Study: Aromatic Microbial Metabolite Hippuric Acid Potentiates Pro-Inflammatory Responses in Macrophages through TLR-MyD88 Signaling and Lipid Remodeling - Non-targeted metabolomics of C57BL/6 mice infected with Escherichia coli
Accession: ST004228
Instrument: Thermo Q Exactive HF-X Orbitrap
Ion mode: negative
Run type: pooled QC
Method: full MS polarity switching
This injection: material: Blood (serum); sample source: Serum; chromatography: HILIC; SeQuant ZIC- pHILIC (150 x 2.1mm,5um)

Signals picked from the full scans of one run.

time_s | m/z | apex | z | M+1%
1138 | 252.9342 | 9.3e5 | - | -
1138 | 115.0765 | 8.7e5 | - | -
1138 | 96.9601 | 2.1e5 | - | -
1141 | 195.9059 | 1.1e6 | - | -
1141 | 117.9287 | 7.8e5 | - | -
1144 | 84.0092 | 2.8e6 | - | -
1146 | 272.8835 | 1.1e6 | - | -
1146 | 265.1482 | 6.1e5 | 1 | 13
1146 | 114.9341 | 3.1e5 | - | -
1147 | 117.9287 | 8.2e5 | 1 | 6
1147 | 325.1846 | 5.6e5 | - | -
1147 | 192.9115 | 4.5e5 | - | -
1148 | 101.0608 | 8.7e5 | - | -
1149 | 115.0765 | 1.0e6 | - | -
1149 | 171.1392 | 5.4e5 | - | -
1149 | 258.9133 | 2.6e5 | - | -
1150 | 143.1078 | 1.4e6 | - | -
1150 | 157.1234 | 1.2e6 | - | -
1150 | 172.9580 | 9.2e5 | - | -
1150 | 272.8835 | 8.8e5 | - | -
1152 | 93.0346 | 3.0e6 | - | -
1152 | 138.0197 | 2.1e6 | - | -
1152 | 86.9748 | 3.9e5 | - | -
1154 | 163.1130 | 2.9e6 | - | -
1154 | 170.9970 | 4.0e5 | - | -
1157 | 208.0981 | 2.2e5 | 1 | 13
1157 | 235.1216 | 2.0e5 | 1 | 16
1158 | 171.1392 | 6.5e5 | - | -
1159 | 116.9286 | 4.3e6 | - | -
1159 | 219.1756 | 3.4e6 | - | -
1161 | 172.9580 | 2.0e6 | - | -
1161 | 101.0608 | 9.7e5 | - | -
1161 | 100.9856 | 6.6e5 | - | -
1161 | 89.0245 | 5.2e5 | - | -
1162 | 93.0346 | 3.5e6 | - | -
1162 | 91.0221 | 1.6e6 | - | -
1162 | 233.1913 | 3.3e5 | 1 | 18
1162 | 154.9474 | 3.1e5 | - | -
1163 | 248.9735 | 2.1e5 | - | -
1164 | 116.9286 | 3.5e6 | - | -
1164 | 76.9701 | 4.6e5 | - | -
1164 | 228.9320 | 2.6e5 | - | -
1165 | 112.9856 | 4.6e5 | - | -
1165 | 122.9676 | 3.3e5 | - | -
1165 | 188.9395 | 3.3e5 | - | -
1166 | 170.9970 | 4.3e5 | - | -
1167 | 219.1756 | 3.6e6 | - | -
1167 | 138.0197 | 2.2e6 | - | -
1167 | 232.9249 | 3.0e5 | - | -
1169 | 101.0608 | 1.0e6 | - | -
1170 | 100.9856 | 6.0e5 | - | -
1171 | 87.0452 | 7.4e5 | - | -
1172 | 93.0346 | 4.3e6 | - | -
1172 | 141.0113 | 3.5e5 | 1 | 8
1177 | 219.1756 | 3.5e6 | - | -
1177 | 157.1234 | 1.6e6 | - | -
1177 | 172.9580 | 1.4e6 | - | -
1177 | 87.0452 | 8.0e5 | - | -
1177 | 76.9701 | 5.1e5 | - | -
1178 | 93.0346 | 4.2e6 | - | -
1180 | 116.9285 | 3.3e6 | - | -
1180 | 143.1078 | 1.8e6 | - | -
1180 | 101.0608 | 1.1e6 | - | -
1180 | 94.9929 | 3.3e5 | - | -
1180 | 143.9156 | 2.9e5 | - | -
1181 | 121.0295 | 1.3e6 | - | -
1181 | 96.9698 | 8.5e5 | - | -
1181 | 351.3115 | 2.5e5 | - | -
1183 | 138.0197 | 2.3e6 | - | -
1183 | 91.0221 | 1.8e6 | - | -
1183 | 166.9938 | 5.4e5 | - | -
1183 | 95.9802 | 5.0e5 | - | -
1184 | 96.9774 | 3.1e5 | - | -
1185 | 96.9698 | 9.0e5 | - | -
1185 | 89.0245 | 6.1e5 | - | -
1185 | 76.9701 | 5.8e5 | - | -
1186 | 84.0091 | 1.6e6 | - | -
1186 | 121.0295 | 1.3e6 | - | -
1187 | 87.0452 | 8.1e5 | - | -
1190 | 135.9451 | 4.5e5 | - | -
1192 | 174.9567 | 1.1e6 | - | -
1193 | 93.0346 | 3.9e6 | - | -
1193 | 115.0765 | 1.4e6 | - | -
1193 | 112.9856 | 9.6e5 | - | -
1193 | 76.9701 | 5.7e5 | - | -
1194 | 101.0608 | 1.2e6 | - | -
1194 | 89.0245 | 6.5e5 | - | -
1195 | 116.9285 | 3.1e6 | - | -
1195 | 75.0088 | 8.2e5 | - | -
1197 | 143.1077 | 2.0e6 | - | -
1199 | 116.9286 | 3.0e6 | - | -
1199 | 163.1130 | 9.2e5 | - | -
1201 | 116.9286 | 3.1e6 | - | -
1201 | 194.9060 | 2.4e6 | - | -
1202 | 143.1078 | 2.0e6 | - | -
1202 | 84.0091 | 1.7e6 | - | -
1202 | 199.1705 | 4.9e5 | - | -
1202 | 73.0295 | 4.8e5 | - | -
1203 | 101.0608 | 1.2e6 | - | -
1206 | 112.9856 | 1.1e6 | - | -
1207 | 138.0197 | 2.3e6 | - | -
1209 | 219.1756 | 3.9e6 | - | -
1209 | 121.0295 | 1.4e6 | - | -
1209 | 171.1392 | 1.0e6 | - | -
1213 | 89.0245 | 7.2e5 | - | -
1214 | 116.9286 | 2.7e6 | - | -
1214 | 87.0452 | 8.5e5 | - | -
1214 | 85.0295 | 2.7e5 | - | -
1216 | 75.0088 | 1.3e6 | - | -
1217 | 93.0347 | 3.9e6 | - | -
1217 | 115.0765 | 1.4e6 | - | -
1217 | 96.9698 | 8.3e5 | - | -
1217 | 76.9701 | 4.5e5 | - | -
1220 | 100.9856 | 6.0e5 | - | -
1221 | 93.0346 | 4.0e6 | - | -
1221 | 157.1234 | 1.9e6 | - | -
1221 | 89.0245 | 6.5e5 | - | -
1222 | 255.2333 | 2.3e6 | - | -
1222 | 101.0608 | 1.1e6 | - | -
1222 | 199.1705 | 4.8e5 | - | -
1223 | 112.9856 | 1.4e6 | - | -
1223 | 283.2645 | 1.4e6 | - | -
1223 | 171.1392 | 1.0e6 | - | -
1223 | 227.2019 | 9.2e5 | - | -
1223 | 198.9545 | 3.5e5 | - | -
1227 | 89.0245 | 6.8e5 | - | -
1228 | 121.0295 | 1.5e6 | - | -
1229 | 87.0452 | 1.0e6 | - | -
1230 | 100.9856 | 5.4e5 | - | -
1230 | 85.9997 | 4.4e5 | - | -
1230 | 76.9701 | 4.4e5 | - | -
1231 | 112.9857 | 1.5e6 | - | -
1231 | 115.0765 | 1.4e6 | - | -
1236 | 112.9856 | 1.7e6 | - | -
1236 | 115.0765 | 1.5e6 | - | -
1237 | 121.0295 | 1.5e6 | - | -
1240 | 143.1078 | 2.0e6 | - | -
1240 | 101.0608 | 1.2e6 | - | -
1240 | 172.9580 | 6.9e5 | - | -
1241 | 219.1757 | 3.8e6 | - | -
1241 | 138.0197 | 2.4e6 | - | -
1241 | 157.1235 | 1.9e6 | - | -
1243 | 116.9286 | 1.9e6 | - | -
1245 | 93.0346 | 4.1e6 | - | -
1245 | 166.9938 | 5.3e5 | - | -
1247 | 85.0296 | 4.2e5 | - | -
1248 | 138.0197 | 2.5e6 | - | -
1248 | 84.0092 | 1.6e6 | - | -
1249 | 166.9938 | 5.2e5 | - | -
1251 | 198.9545 | 4.1e5 | - | -
1253 | 163.1130 | 9.0e5 | - | -
1256 | 171.1392 | 1.3e6 | - | -
1257 | 138.0197 | 2.4e6 | - | -
1257 | 75.0088 | 1.6e6 | - | -
1257 | 87.0452 | 1.1e6 | - | -
1257 | 85.0296 | 4.4e5 | - | -
1257 | 94.0380 | 3.0e5 | - | -
1259 | 85.9997 | 4.2e5 | - | -
1264 | 138.0197 | 2.3e6 | - | -
1266 | 121.0295 | 1.7e6 | - | -
1267 | 87.0452 | 1.1e6 | - | -
1269 | 112.9857 | 1.9e6 | - | -
1270 | 100.9856 | 5.2e5 | - | -
1271 | 219.1756 | 4.0e6 | - | -
1271 | 194.9060 | 8.0e5 | - | -
1271 | 89.0245 | 7.5e5 | - | -
1272 | 138.0197 | 2.4e6 | - | -
1272 | 112.9856 | 2.1e6 | - | -
1272 | 84.0091 | 1.6e6 | - | -
1272 | 76.9701 | 4.8e5 | - | -
1272 | 85.0295 | 4.8e5 | - | -
1273 | 163.1129 | 9.6e5 | - | -
1275 | 121.0295 | 1.8e6 | - | -
1275 | 101.0608 | 1.4e6 | - | -
1277 | 129.0921 | 8.4e5 | - | -
1278 | 166.9937 | 5.0e5 | - | -
1279 | 91.0221 | 1.9e6 | - | -
1280 | 143.1078 | 2.2e6 | - | -
1280 | 75.0088 | 1.7e6 | - | -
1280 | 87.0452 | 1.2e6 | - | -
1280 | 163.1129 | 9.1e5 | - | -
1287 | 138.0197 | 2.4e6 | - | -
1291 | 143.1078 | 2.2e6 | - | -
1291 | 163.1129 | 9.3e5 | - | -
1291 | 194.9060 | 6.6e5 | - | -
1292 | 121.0295 | 1.8e6 | - | -
1292 | 95.9802 | 4.1e5 | - | -
1293 | 89.0245 | 8.8e5 | - | -
1294 | 283.2645 | 2.0e6 | - | -
1294 | 84.0091 | 1.5e6 | - | -
1295 | 157.1234 | 2.2e6 | - | -
1296 | 112.9856 | 2.3e6 | - | -
1297 | 101.0608 | 1.4e6 | - | -
1297 | 169.0983 | 5.0e5 | - | -
1300 | 112.9856 | 2.2e6 | - | -
1300 | 73.0295 | 6.8e5 | - | -
1303 | 163.1129 | 9.4e5 | - | -
1303 | 89.0245 | 8.4e5 | - | -
1303 | 194.9060 | 6.0e5 | - | -
1307 | 85.0296 | 6.0e5 | - | -
1314 | 84.0091 | 1.6e6 | - | -
1315 | 219.1756 | 4.0e6 | - | -
1315 | 75.0088 | 1.9e6 | - | -
1315 | 91.0221 | 1.9e6 | - | -
1315 | 121.0295 | 1.7e6 | - | -
1315 | 101.0608 | 1.4e6 | - | -
1315 | 87.0452 | 1.3e6 | - | -
1315 | 85.0295 | 6.0e5 | - | -
1316 | 169.0983 | 5.7e5 | - | -
1317 | 172.9580 | 6.1e5 | - | -
1319 | 166.9937 | 5.1e5 | - | -
1321 | 219.1756 | 3.9e6 | - | -
1321 | 84.0091 | 1.5e6 | - | -
1322 | 138.0197 | 2.3e6 | - | -
1322 | 85.0295 | 6.0e5 | - | -
1323 | 112.9856 | 2.2e6 | - | -
1323 | 91.0221 | 1.8e6 | - | -
1323 | 76.9701 | 4.7e5 | - | -
1324 | 143.1078 | 2.3e6 | - | -
1324 | 121.0295 | 1.7e6 | - | -
1324 | 101.0608 | 1.4e6 | - | -
1326 | 76.9701 | 4.5e5 | - | -
1328 | 171.1392 | 1.4e6 | - | -
1331 | 219.1756 | 3.7e6 | - | -
1332 | 87.0452 | 1.3e6 | - | -
1332 | 169.0983 | 6.1e5 | - | -
1332 | 100.9856 | 4.5e5 | - | -
1334 | 157.1234 | 2.2e6 | - | -
1334 | 112.9856 | 2.2e6 | - | -
1334 | 89.0245 | 8.8e5 | - | -
1337 | 169.0983 | 5.9e5 | - | -
1339 | 76.9701 | 4.8e5 | - | -
1343 | 75.0088 | 1.7e6 | - | -
1343 | 96.9698 | 6.7e5 | - | -
1344 | 84.0091 | 1.6e6 | - | -
1344 | 85.0296 | 6.0e5 | - | -
1345 | 101.0608 | 1.4e6 | - | -
1345 | 199.1705 | 6.7e5 | - | -
1346 | 219.1756 | 3.8e6 | - | -
1346 | 112.9857 | 2.1e6 | - | -
1346 | 100.9856 | 4.2e5 | - | -
1347 | 166.0544 | 3.6e6 | - | -
1347 | 171.1392 | 1.3e6 | - | -
1351 | 138.0197 | 2.4e6 | - | -
1352 | 143.1078 | 2.1e6 | - | -
1356 | 171.1392 | 1.4e6 | - | -
1359 | 85.0296 | 5.7e5 | - | -
1360 | 96.9698 | 6.8e5 | - | -
1361 | 171.1392 | 1.4e6 | - | -
1361 | 116.9286 | 8.1e5 | - | -
1361 | 169.0984 | 6.7e5 | - | -
1362 | 219.1757 | 4.0e6 | - | -
1362 | 138.0197 | 2.4e6 | - | -
1362 | 89.0245 | 9.0e5 | - | -
1364 | 112.9857 | 2.4e6 | - | -
1364 | 101.0608 | 1.4e6 | - | -
1366 | 143.1078 | 2.4e6 | - | -
1366 | 116.9286 | 8.2e5 | - | -
1366 | 213.0155 | 3.4e5 | - | -
1367 | 166.9938 | 5.3e5 | - | -
1369 | 87.0452 | 1.4e6 | - | -
1369 | 85.0296 | 6.7e5 | - | -
1369 | 76.9701 | 4.9e5 | - | -
1369 | 100.9856 | 4.0e5 | - | -
1370 | 112.9856 | 2.5e6 | - | -
1370 | 169.0983 | 7.0e5 | - | -
1370 | 199.1705 | 6.8e5 | - | -
1373 | 219.1756 | 3.9e6 | - | -
1375 | 283.2645 | 2.0e6 | - | -
1376 | 84.0092 | 1.7e6 | - | -
1377 | 157.1235 | 2.3e6 | - | -
1377 | 121.0295 | 1.8e6 | - | -
1377 | 166.9938 | 5.9e5 | - | -
1378 | 91.0221 | 2.0e6 | - | -
1379 | 115.0765 | 1.8e6 | - | -
1379 | 76.9701 | 4.4e5 | - | -
1382 | 73.0295 | 7.5e5 | 1 | 3
1383 | 166.0544 | 4.3e6 | - | -
1383 | 169.0983 | 7.4e5 | - | -
1384 | 101.0608 | 1.4e6 | - | -
1384 | 76.9701 | 4.6e5 | - | -
1385 | 129.0921 | 8.8e5 | - | -
1386 | 116.9285 | 7.5e5 | - | -
1386 | 166.9938 | 5.7e5 | - | -
1388 | 112.9857 | 2.2e6 | - | -
1389 | 169.0983 | 7.0e5 | - | -
1390 | 199.1705 | 6.8e5 | - | -
1391 | 138.0197 | 2.4e6 | - | -
1391 | 91.0221 | 2.0e6 | - | -
1391 | 89.0245 | 9.0e5 | - | -
1392 | 219.1756 | 4.0e6 | - | -
1393 | 171.1392 | 1.5e6 | - | -
1394 | 115.0765 | 1.8e6 | - | -
1396 | 101.0608 | 1.4e6 | - | -
1397 | 163.1130 | 9.2e5 | - | -
1397 | 85.0295 | 6.2e5 | - | -
1401 | 166.9937 | 6.6e5 | - | -
1403 | 121.0295 | 1.7e6 | - | -
1403 | 89.0245 | 9.0e5 | - | -
1407 | 138.0197 | 2.3e6 | - | -
1407 | 101.0608 | 1.4e6 | - | -
1407 | 85.0295 | 6.8e5 | - | -
1407 | 96.9698 | 6.3e5 | - | -
1408 | 121.0295 | 1.7e6 | - | -
1408 | 213.0155 | 3.8e5 | - | -
1409 | 219.1756 | 3.8e6 | - | -
1409 | 112.9856 | 2.5e6 | - | -
1409 | 157.1234 | 2.3e6 | - | -
1409 | 87.0452 | 1.4e6 | - | -
1409 | 163.1130 | 8.9e5 | - | -
1411 | 91.0221 | 1.9e6 | - | -
1411 | 96.9698 | 6.1e5 | - | -
1412 | 73.0295 | 7.5e5 | - | -
1414 | 84.0091 | 1.6e6 | - | -
1414 | 101.0608 | 1.3e6 | - | -
1415 | 138.0197 | 2.3e6 | - | -
1418 | 121.0295 | 1.8e6 | - | -
1419 | 219.1756 | 3.9e6 | - | -
1419 | 112.9856 | 2.5e6 | - | -
1419 | 101.0608 | 1.4e6 | - | -
1420 | 169.0983 | 8.2e5 | - | -
1423 | 89.0245 | 8.8e5 | - | -
1423 | 213.0155 | 3.5e5 | - | -
1426 | 91.0221 | 1.8e6 | - | -
1426 | 163.1129 | 8.8e5 | - | -
1426 | 85.0295 | 6.7e5 | - | -
1429 | 91.0221 | 1.8e6 | - | -
1429 | 96.9698 | 6.2e5 | - | -
1433 | 87.0452 | 1.3e6 | - | -
1433 | 96.9698 | 6.2e5 | - | -
1435 | 219.1756 | 3.9e6 | - | -
1435 | 138.0197 | 2.4e6 | - | -
1435 | 121.0295 | 1.9e6 | - | -
1435 | 101.0608 | 1.4e6 | - | -
1436 | 213.0155 | 3.7e5 | - | -
1437 | 89.0245 | 9.2e5 | - | -
1437 | 85.0295 | 6.7e5 | - | -
1437 | 100.9856 | 4.0e5 | - | -
1438 | 76.9701 | 5.5e5 | - | -
1439 | 112.9856 | 2.6e6 | - | -
1441 | 84.0091 | 1.5e6 | - | -
1443 | 89.0245 | 8.8e5 | - | -
1446 | 227.2019 | 1.5e6 | - | -
1448 | 112.9856 | 2.5e6 | - | -
1451 | 138.0197 | 2.2e6 | - | -
1452 | 89.0245 | 8.8e5 | 1 | 3
1453 | 91.0221 | 1.9e6 | - | -
1453 | 75.0088 | 1.9e6 | - | -
1453 | 101.0608 | 1.4e6 | - | -
1453 | 87.0452 | 1.3e6 | - | -
1453 | 163.1130 | 9.0e5 | - | -
1453 | 85.0296 | 6.5e5 | - | -
1453 | 95.9802 | 4.5e5 | - | -
1454 | 255.2333 | 3.6e6 | - | -
1457 | 89.0245 | 8.8e5 | 1 | 3
1457 | 166.9937 | 6.1e5 | - | -
1458 | 112.9856 | 2.6e6 | - | -
1458 | 101.0608 | 1.3e6 | - | -
1461 | 169.0983 | 8.7e5 | - | -
1461 | 116.9286 | 6.1e5 | - | -
1462 | 87.0452 | 1.4e6 | - | -
1464 | 138.0197 | 2.3e6 | - | -
1465 | 143.1078 | 2.3e6 | - | -
1465 | 101.0608 | 1.4e6 | - | -
1466 | 89.0245 | 9.1e5 | - | -
1466 | 85.0295 | 6.8e5 | - | -
1467 | 96.9698 | 6.2e5 | - | -
1468 | 157.1234 | 2.2e6 | - | -
1468 | 116.9285 | 5.8e5 | - | -
1473 | 219.1756 | 3.9e6 | - | -
1473 | 91.0221 | 1.8e6 | - | -
1473 | 84.0091 | 1.5e6 | - | -
1473 | 163.1130 | 9.4e5 | - | -
1474 | 87.0452 | 1.3e6 | - | -
1474 | 169.0983 | 8.7e5 | - | -
1475 | 85.0295 | 6.4e5 | - | -
1476 | 283.2645 | 2.1e6 | - | -
1479 | 112.9856 | 2.7e6 | - | -
1480 | 121.0295 | 1.9e6 | - | -
1481 | 89.0245 | 9.4e5 | - | -
1481 | 73.0295 | 7.9e5 | 1 | 4
1483 | 91.0221 | 1.7e6 | - | -
1483 | 101.0608 | 1.4e6 | - | -
1484 | 169.0983 | 8.5e5 | - | -
1486 | 219.1756 | 3.9e6 | - | -
1486 | 112.9856 | 2.5e6 | - | -
1486 | 138.0197 | 2.3e6 | - | -
1486 | 87.0452 | 1.4e6 | - | -
1487 | 121.0295 | 1.8e6 | - | -
1487 | 166.9938 | 6.0e5 | - | -
1489 | 143.1078 | 2.3e6 | - | -
1489 | 116.9285 | 6.0e5 | - | -
1490 | 73.0295 | 8.1e5 | - | -
1490 | 85.0296 | 7.0e5 | - | -
1494 | 89.0245 | 9.0e5 | - | -
1495 | 138.0197 | 2.3e6 | - | -
1498 | 219.1756 | 3.8e6 | - | -
1498 | 157.1235 | 2.3e6 | - | -
1498 | 115.0765 | 1.8e6 | - | -
1498 | 96.9698 | 6.1e5 | - | -
